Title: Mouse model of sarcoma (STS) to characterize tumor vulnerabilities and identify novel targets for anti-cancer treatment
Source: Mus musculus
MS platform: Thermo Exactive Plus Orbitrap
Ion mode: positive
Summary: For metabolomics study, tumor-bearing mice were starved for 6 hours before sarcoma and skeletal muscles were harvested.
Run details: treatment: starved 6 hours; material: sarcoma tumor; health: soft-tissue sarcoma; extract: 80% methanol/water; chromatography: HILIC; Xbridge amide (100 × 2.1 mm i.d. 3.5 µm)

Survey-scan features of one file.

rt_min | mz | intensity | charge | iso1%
7.03 | 100.024 | 3.6e4 | - | -
7.03 | 172.097 | 3.5e4 | - | -
7.03 | 86.100 | 3.0e4 | - | -
7.03 | 83.060 | 2.2e4 | - | -
7.05 | 240.109 | 6.6e4 | - | -
7.05 | 363.174 | 6.6e4 | - | -
7.05 | 170.048 | 6.2e4 | - | -
7.05 | 212.103 | 5.7e4 | - | -
7.05 | 219.027 | 5.3e4 | - | -
7.05 | 280.103 | 3.2e4 | - | -
7.05 | 221.092 | 3.0e4 | - | -
7.05 | 159.092 | 2.8e4 | - | -
7.05 | 319.100 | 2.8e4 | - | -
7.07 | 85.028 | 7.4e4 | - | -
7.07 | 177.135 | 5.7e4 | - | -
7.07 | 127.016 | 4.8e4 | - | -
7.07 | 128.107 | 3.0e4 | - | -
7.07 | 100.971 | 2.3e4 | - | -
7.09 | 101.008 | 1.5e5 | - | -
7.09 | 588.111 | 1.4e5 | 1 | 20
7.09 | 158.129 | 7.6e4 | - | -
7.09 | 240.121 | 6.7e4 | - | -
7.09 | 194.022 | 5.7e4 | - | -
7.09 | 102.103 | 5.1e4 | - | -
7.09 | 172.040 | 4.0e4 | - | -
7.09 | 94.045 | 3.8e4 | - | -
7.09 | 258.145 | 3.5e4 | - | -
7.09 | 134.032 | 3.4e4 | - | -
7.09 | 236.163 | 3.1e4 | - | -
7.09 | 269.040 | 3.1e4 | - | -
7.09 | 240.987 | 2.3e4 | - | -
7.11 | 247.058 | 4.3e5 | 1 | 8
7.11 | 335.218 | 3.6e5 | 1 | 15
7.11 | 181.029 | 3.3e5 | - | -
7.11 | 261.181 | 3.2e5 | - | -
7.11 | 98.984 | 2.6e5 | - | -
7.11 | 232.049 | 2.2e5 | - | -
7.11 | 283.163 | 2.1e5 | - | -
7.11 | 189.124 | 1.5e5 | - | -
7.11 | 216.055 | 1.3e5 | - | -
7.11 | 87.026 | 1.0e5 | - | -
7.11 | 248.027 | 1.0e5 | - | -
7.11 | 136.022 | 9.0e4 | - | -
7.11 | 123.040 | 5.7e4 | - | -
7.11 | 183.062 | 4.8e4 | - | -
7.11 | 200.023 | 3.6e4 | - | -
7.11 | 337.056 | 3.4e4 | - | -
7.11 | 564.426 | 3.2e4 | - | -
7.11 | 128.071 | 3.0e4 | - | -
7.11 | 90.526 | 2.9e4 | - | -
7.11 | 159.065 | 2.8e4 | - | -
7.11 | 311.197 | 2.6e4 | - | -
7.11 | 96.078 | 2.3e4 | - | -
7.14 | 125.025 | 2.7e5 | - | -
7.14 | 141.066 | 2.1e5 | - | -
7.14 | 102.055 | 1.6e5 | - | -
7.14 | 200.077 | 1.1e5 | - | -
7.14 | 82.014 | 8.6e4 | - | -
7.14 | 223.108 | 8.1e4 | - | -
7.14 | 213.054 | 7.0e4 | - | -
7.14 | 180.979 | 6.2e4 | - | -
7.14 | 229.032 | 5.7e4 | - | -
7.14 | 97.991 | 5.0e4 | - | -
7.14 | 173.021 | 3.3e4 | - | -
7.14 | 234.046 | 3.1e4 | - | -
7.14 | 177.007 | 2.7e4 | - | -
7.14 | 145.076 | 2.6e4 | - | -
7.14 | 208.134 | 2.6e4 | - | -
7.14 | 112.087 | 2.5e4 | - | -
7.14 | 227.998 | 2.3e4 | - | -
7.16 | 203.053 | 2.8e5 | - | -
7.16 | 74.097 | 2.6e5 | - | -
7.16 | 143.036 | 2.5e5 | - | -
7.16 | 166.052 | 1.9e5 | 1 | 12
7.16 | 82.998 | 1.4e5 | - | -
7.16 | 260.074 | 1.2e5 | - | -
7.16 | 118.095 | 1.0e5 | - | -
7.16 | 102.968 | 6.1e4 | - | -
7.16 | 184.046 | 5.8e4 | - | -
7.16 | 326.146 | 5.5e4 | - | -
7.16 | 169.036 | 4.9e4 | - | -
7.16 | 215.139 | 4.7e4 | - | -
7.16 | 239.103 | 4.2e4 | - | -
7.16 | 159.016 | 3.6e4 | - | -
7.16 | 157.975 | 3.4e4 | - | -
7.16 | 112.978 | 2.9e4 | - | -
7.16 | 258.998 | 2.3e4 | - | -
7.16 | 348.070 | 2.3e4 | - | -
7.18 | 88.076 | 4.9e5 | - | -
7.18 | 118.092 | 3.4e5 | - | -
7.18 | 246.134 | 2.2e5 | - | -
7.18 | 322.107 | 1.8e5 | - | -
7.18 | 203.139 | 1.7e5 | - | -
7.18 | 220.082 | 1.1e5 | - | -
7.18 | 141.139 | 8.5e4 | - | -
7.18 | 269.113 | 7.9e4 | - | -
7.18 | 190.026 | 7.3e4 | - | -
7.18 | 104.071 | 5.6e4 | - | -
7.18 | 245.150 | 3.3e4 | - | -
7.18 | 198.043 | 3.3e4 | - | -
7.18 | 97.029 | 2.8e4 | - | -
7.20 | 229.155 | 4.9e5 | - | -
7.20 | 207.029 | 1.9e5 | - | -
7.20 | 230.045 | 1.7e5 | - | -
7.20 | 179.005 | 1.7e5 | - | -
7.20 | 543.088 | 1.5e5 | - | -
7.20 | 191.016 | 1.4e5 | - | -
7.20 | 306.995 | 1.4e5 | - | -
7.20 | 130.050 | 1.2e5 | - | -
7.20 | 260.161 | 1.2e5 | - | -
7.20 | 190.019 | 1.2e5 | - | -
7.20 | 186.113 | 1.1e5 | - | -
7.20 | 223.006 | 9.3e4 | - | -
7.20 | 273.108 | 7.9e4 | - | -
7.20 | 171.077 | 6.6e4 | - | -
7.22 | 160.076 | 5.0e5 | - | -
7.22 | 293.059 | 1.3e5 | - | -
7.22 | 84.044 | 1.2e5 | - | -
7.24 | 80.964 | 4.4e5 | - | -
7.24 | 126.004 | 4.1e5 | - | -
7.24 | 273.018 | 2.7e5 | - | -
7.24 | 700.574 | 1.9e5 | - | -
7.24 | 575.558 | 1.7e5 | - | -
7.24 | 83.454 | 1.2e5 | - | -
7.24 | 76.509 | 1.0e5 | - | -
7.24 | 109.011 | 9.9e4 | - | -
7.25 | 447.347 | 2.8e5 | - | -
7.25 | 501.568 | 2.5e5 | - | -
7.25 | 885.125 | 2.2e5 | 2 | 161
7.25 | 255.028 | 1.9e5 | - | -
7.25 | 332.518 | 1.8e5 | - | -
7.25 | 97.345 | 1.6e5 | - | -
7.25 | 129.014 | 1.6e5 | - | -
7.25 | 399.023 | 1.4e5 | - | -
7.25 | 762.111 | 1.2e5 | - | -
7.25 | 158.154 | 1.2e5 | - | -
7.25 | 780.124 | 1.0e5 | - | -
7.25 | 832.131 | 1.0e5 | - | -
7.25 | 458.531 | 9.9e4 | - | -
7.25 | 96.996 | 9.3e4 | - | -
7.25 | 274.007 | 4.5e4 | - | -
7.25 | 325.528 | 3.9e4 | - | -
7.27 | 884.624 | 4.5e5 | 1 | 78
7.27 | 564.573 | 3.4e5 | 2 | 39
7.27 | 698.601 | 3.4e5 | 2 | 84
7.27 | 582.547 | 2.6e5 | 1 | 47
7.27 | 635.095 | 2.5e5 | 1 | 49
7.27 | 128.013 | 2.4e5 | - | -
7.27 | 762.083 | 2.0e5 | - | -
7.27 | 830.629 | 1.9e5 | - | -
7.27 | 643.107 | 1.5e5 | - | -
7.27 | 572.087 | 1.5e5 | - | -
7.27 | 108.996 | 1.4e5 | - | -
7.27 | 76.509 | 1.4e5 | - | -
7.27 | 509.580 | 1.4e5 | 1 | 30
7.27 | 707.564 | 1.3e5 | - | -
7.27 | 893.138 | 1.1e5 | - | -
7.27 | 270.512 | 5.8e4 | - | -
7.27 | 888.092 | 5.6e4 | - | -
7.27 | 583.048 | 5.1e4 | - | -
7.27 | 414.566 | 4.8e4 | - | -
7.27 | 97.343 | 4.0e4 | - | -
7.27 | 254.030 | 3.9e4 | - | -
7.29 | 307.096 | 4.9e5 | - | -
7.29 | 91.054 | 4.3e5 | - | -
7.29 | 523.050 | 4.3e5 | 1 | 13
7.29 | 163.978 | 3.3e5 | - | -
7.29 | 505.058 | 3.0e5 | - | -
7.29 | 396.023 | 2.9e5 | - | -
7.29 | 557.126 | 2.9e5 | - | -
7.29 | 95.049 | 2.7e5 | - | -
7.29 | 637.071 | 2.3e5 | 1 | 44
7.29 | 699.575 | 2.0e5 | - | -
7.29 | 824.589 | 1.9e5 | 1 | 31
7.29 | 130.022 | 1.7e5 | - | -
7.29 | 645.055 | 1.7e5 | 1 | 67
7.29 | 198.088 | 1.6e5 | - | -
7.29 | 130.017 | 1.5e5 | - | -
7.29 | 393.078 | 1.4e5 | - | -
7.29 | 150.000 | 1.3e5 | - | -
7.29 | 648.063 | 1.1e5 | - | -
7.29 | 576.556 | 9.9e4 | - | -
7.29 | 131.118 | 8.4e4 | - | -
7.29 | 512.052 | 5.4e4 | - | -
7.29 | 507.140 | 5.1e4 | - | -
7.31 | 148.097 | 3.3e5 | - | -
7.31 | 618.146 | 3.2e5 | - | -
7.31 | 747.128 | 3.0e5 | - | -
7.31 | 743.160 | 2.9e5 | - | -
7.31 | 241.204 | 2.3e5 | - | -
7.31 | 574.559 | 2.2e5 | 2 | 50
7.31 | 395.526 | 2.1e5 | - | -
7.31 | 520.040 | 1.7e5 | - | -
7.31 | 400.017 | 1.7e5 | - | -
7.31 | 457.532 | 1.6e5 | 2 | 31
7.31 | 324.529 | 1.6e5 | - | -
7.31 | 539.022 | 1.5e5 | - | -
7.31 | 682.141 | 1.5e5 | - | -
7.31 | 143.118 | 1.4e5 | - | -
7.31 | 269.125 | 1.3e5 | - | -
7.31 | 807.156 | 1.1e5 | - | -
7.31 | 119.016 | 1.0e5 | - | -
7.31 | 295.129 | 9.0e4 | - | -
7.31 | 255.037 | 8.7e4 | - | -
7.31 | 118.065 | 8.6e4 | - | -
7.31 | 448.351 | 5.4e4 | - | -
7.33 | 141.066 | 4.4e5 | - | -
7.33 | 273.006 | 4.1e5 | - | -
7.33 | 247.058 | 3.8e5 | - | -
7.33 | 342.239 | 2.5e5 | - | -
7.33 | 368.116 | 1.3e5 | - | -
7.33 | 283.140 | 1.1e5 | - | -
7.33 | 415.994 | 1.0e5 | - | -
7.33 | 125.108 | 8.8e4 | - | -
7.33 | 495.127 | 8.4e4 | - | -
7.33 | 314.033 | 7.9e4 | - | -
7.33 | 275.003 | 7.3e4 | - | -
7.33 | 120.091 | 7.2e4 | - | -
7.33 | 118.069 | 6.8e4 | - | -
7.35 | 491.115 | 2.9e5 | - | -
7.35 | 616.129 | 2.1e5 | - | -
7.35 | 116.066 | 1.9e5 | - | -
7.35 | 181.980 | 1.7e5 | - | -
7.35 | 330.010 | 1.0e5 | - | -
7.35 | 136.022 | 8.9e4 | - | -
7.37 | 84.081 | 3.4e5 | - | -
7.37 | 216.055 | 1.5e5 | - | -
7.37 | 200.077 | 1.0e5 | - | -
7.37 | 98.060 | 6.2e4 | - | -
7.37 | 327.008 | 5.8e4 | - | -
7.39 | 253.118 | 2.8e5 | - | -
7.39 | 117.068 | 2.3e5 | - | -
7.39 | 274.092 | 1.8e5 | - | -
7.39 | 360.195 | 1.6e5 | - | -
7.39 | 82.537 | 1.5e5 | - | -
7.39 | 100.111 | 1.4e5 | - | -
7.39 | 321.202 | 1.3e5 | - | -
7.39 | 263.055 | 1.1e5 | - | -
7.39 | 117.077 | 8.5e4 | - | -
7.39 | 88.087 | 8.0e4 | - | -
7.39 | 404.047 | 7.3e4 | - | -
7.39 | 343.243 | 6.9e4 | - | -
7.39 | 203.737 | 6.5e4 | - | -
7.39 | 170.097 | 6.5e4 | - | -
7.39 | 197.059 | 6.0e4 | - | -
7.41 | 242.079 | 2.7e5 | - | -
7.41 | 286.114 | 2.6e5 | - | -
7.41 | 167.032 | 2.4e5 | - | -
7.41 | 302.091 | 1.9e5 | - | -
7.41 | 82.998 | 1.9e5 | - | -
7.41 | 100.112 | 1.4e5 | - | -
7.41 | 231.134 | 1.4e5 | - | -
7.41 | 200.060 | 9.5e4 | - | -
7.43 | 82.014 | 1.3e5 | - | -
7.43 | 102.968 | 9.4e4 | - | -
7.43 | 141.139 | 8.9e4 | - | -
7.43 | 216.072 | 6.3e4 | - | -
7.43 | 90.526 | 5.1e4 | - | -
7.45 | 267.138 | 2.7e5 | - | -
7.45 | 123.040 | 5.9e4 | - | -
7.45 | 84.995 | 4.5e4 | - | -
7.47 | 267.111 | 3.2e5 | - | -
7.47 | 118.123 | 2.6e5 | - | -
7.47 | 242.114 | 2.2e5 | - | -
7.47 | 142.086 | 2.1e5 | - | -
7.47 | 221.042 | 1.9e5 | - | -
7.47 | 146.165 | 1.4e5 | - | -
7.47 | 144.139 | 1.2e5 | - | -
7.47 | 327.123 | 1.2e5 | - | -
7.47 | 295.129 | 1.0e5 | - | -
7.47 | 311.146 | 9.5e4 | - | -
7.47 | 299.127 | 7.6e4 | - | -
7.47 | 254.082 | 7.6e4 | - | -
7.47 | 79.021 | 5.7e4 | - | -
7.47 | 112.979 | 5.6e4 | - | -
7.47 | 610.092 | 5.5e4 | - | -
7.47 | 286.177 | 4.8e4 | - | -
7.49 | 143.019 | 4.2e5 | 1 | 13
7.49 | 181.029 | 4.0e5 | - | -
7.49 | 180.087 | 2.7e5 | - | -
7.49 | 140.068 | 2.2e5 | - | -
7.49 | 101.008 | 2.1e5 | - | -
7.49 | 166.052 | 1.9e5 | - | -
7.49 | 158.997 | 1.9e5 | - | -
7.49 | 184.046 | 1.2e5 | - | -
7.49 | 358.074 | 9.9e4 | - | -
7.49 | 130.123 | 9.0e4 | - | -
7.49 | 161.030 | 8.7e4 | - | -
7.49 | 244.080 | 7.8e4 | - | -
7.49 | 156.042 | 7.6e4 | - | -
7.49 | 228.233 | 7.0e4 | - | -
7.49 | 524.096 | 6.6e4 | - | -
7.49 | 399.081 | 6.5e4 | - | -
7.49 | 143.995 | 6.2e4 | - | -
7.49 | 459.102 | 6.0e4 | - | -
7.49 | 256.965 | 5.7e4 | - | -
7.49 | 119.019 | 5.1e4 | - | -
7.49 | 177.007 | 4.8e4 | - | -
7.49 | 339.060 | 4.5e4 | - | -
7.49 | 103.006 | 4.4e4 | - | -
7.49 | 155.974 | 4.3e4 | - | -
7.49 | 113.107 | 4.1e4 | - | -
7.49 | 258.998 | 3.6e4 | - | -
7.49 | 371.316 | 3.6e4 | - | -
7.49 | 129.055 | 3.5e4 | - | -
7.49 | 213.161 | 3.3e4 | - | -
7.49 | 116.107 | 2.8e4 | - | -
7.51 | 86.096 | 2.7e5 | - | -
7.51 | 259.092 | 2.2e5 | - | -
7.51 | 189.124 | 2.1e5 | - | -
7.51 | 263.073 | 1.9e5 | - | -
7.51 | 277.090 | 1.8e5 | - | -
7.51 | 249.147 | 1.7e5 | - | -
7.51 | 174.124 | 1.4e5 | - | -
7.51 | 319.141 | 1.4e5 | - | -
7.51 | 243.096 | 1.3e5 | - | -
7.51 | 147.048 | 1.3e5 | - | -
7.51 | 124.087 | 1.0e5 | - | -
7.51 | 211.106 | 1.0e5 | - | -
7.51 | 574.095 | 8.4e4 | - | -
7.51 | 159.028 | 8.2e4 | - | -
7.51 | 164.074 | 8.0e4 | - | -
7.51 | 175.119 | 7.9e4 | - | -
7.51 | 344.164 | 7.0e4 | - | -
7.51 | 180.979 | 6.6e4 | - | -
7.51 | 200.024 | 6.3e4 | - | -
7.51 | 243.135 | 5.8e4 | - | -
7.51 | 244.178 | 5.2e4 | - | -
7.51 | 148.133 | 5.2e4 | - | -
7.51 | 242.152 | 5.0e4 | - | -
7.51 | 147.113 | 4.5e4 | - | -
7.51 | 104.107 | 4.4e4 | - | -
7.51 | 208.133 | 4.3e4 | - | -
7.51 | 163.060 | 3.8e4 | - | -
7.51 | 246.170 | 3.7e4 | - | -
7.51 | 183.062 | 3.7e4 | - | -
7.53 | 328.057 | 4.1e5 | - | -
7.53 | 99.092 | 4.0e5 | 1 | 7
7.53 | 170.012 | 3.1e5 | - | -
7.53 | 115.087 | 3.0e5 | - | -
7.53 | 116.986 | 3.0e5 | - | -
7.53 | 344.032 | 2.5e5 | - | -
7.53 | 198.038 | 2.2e5 | - | -
7.53 | 122.081 | 1.4e5 | - | -
7.53 | 245.150 | 1.3e5 | - | -
7.53 | 418.157 | 1.2e5 | - | -
7.53 | 124.006 | 1.1e5 | - | -
7.53 | 666.133 | 9.8e4 | - | -
7.53 | 782.568 | 8.2e4 | 1 | 43
7.53 | 176.056 | 7.7e4 | - | -
7.53 | 212.105 | 7.1e4 | - | -
7.53 | 110.071 | 6.5e4 | - | -
7.53 | 293.063 | 6.0e4 | - | -
7.53 | 235.170 | 5.0e4 | - | -
7.53 | 279.048 | 4.9e4 | - | -
7.53 | 156.077 | 4.3e4 | - | -
7.53 | 260.088 | 4.2e4 | - | -
7.53 | 213.084 | 3.9e4 | - | -
7.53 | 174.113 | 3.9e4 | - | -
7.53 | 243.176 | 3.4e4 | - | -
7.55 | 269.161 | 3.5e5 | - | -
7.55 | 221.114 | 2.7e5 | - | -
7.55 | 223.001 | 1.9e5 | - | -
7.55 | 269.125 | 1.9e5 | - | -
7.55 | 113.000 | 1.8e5 | - | -
7.55 | 191.103 | 1.6e5 | - | -
7.55 | 125.107 | 1.4e5 | - | -
7.55 | 217.020 | 1.2e5 | - | -
7.55 | 226.081 | 9.3e4 | - | -
7.55 | 142.134 | 9.0e4 | - | -
7.55 | 326.066 | 8.5e4 | - | -
7.55 | 281.004 | 6.7e4 | - | -
7.55 | 181.109 | 5.9e4 | - | -
7.55 | 279.101 | 5.7e4 | - | -
7.55 | 284.101 | 5.1e4 | - | -
7.55 | 228.135 | 3.9e4 | - | -
7.55 | 97.076 | 3.0e4 | - | -
7.55 | 158.045 | 2.9e4 | - | -
7.55 | 111.067 | 2.8e4 | - | -
7.55 | 323.064 | 2.7e4 | - | -
7.55 | 85.065 | 2.6e4 | - | -
7.55 | 206.103 | 2.2e4 | - | -
7.57 | 535.165 | 3.8e5 | - | -
7.57 | 122.027 | 3.5e5 | - | -
7.57 | 344.091 | 3.4e5 | - | -
7.57 | 310.114 | 2.7e5 | - | -
7.57 | 246.038 | 2.2e5 | - | -
7.57 | 143.036 | 2.2e5 | - | -
7.57 | 229.011 | 2.1e5 | - | -
7.57 | 288.065 | 1.9e5 | - | -
7.57 | 274.092 | 1.9e5 | - | -
7.57 | 261.145 | 1.9e5 | - | -
7.57 | 311.125 | 1.6e5 | - | -
7.57 | 127.033 | 1.5e5 | - | -
7.57 | 349.100 | 1.5e5 | - | -
7.57 | 292.103 | 1.4e5 | - | -
7.57 | 384.117 | 1.4e5 | - | -
7.57 | 148.097 | 1.3e5 | - | -
7.57 | 246.091 | 1.1e5 | - | -
7.57 | 131.118 | 1.1e5 | - | -
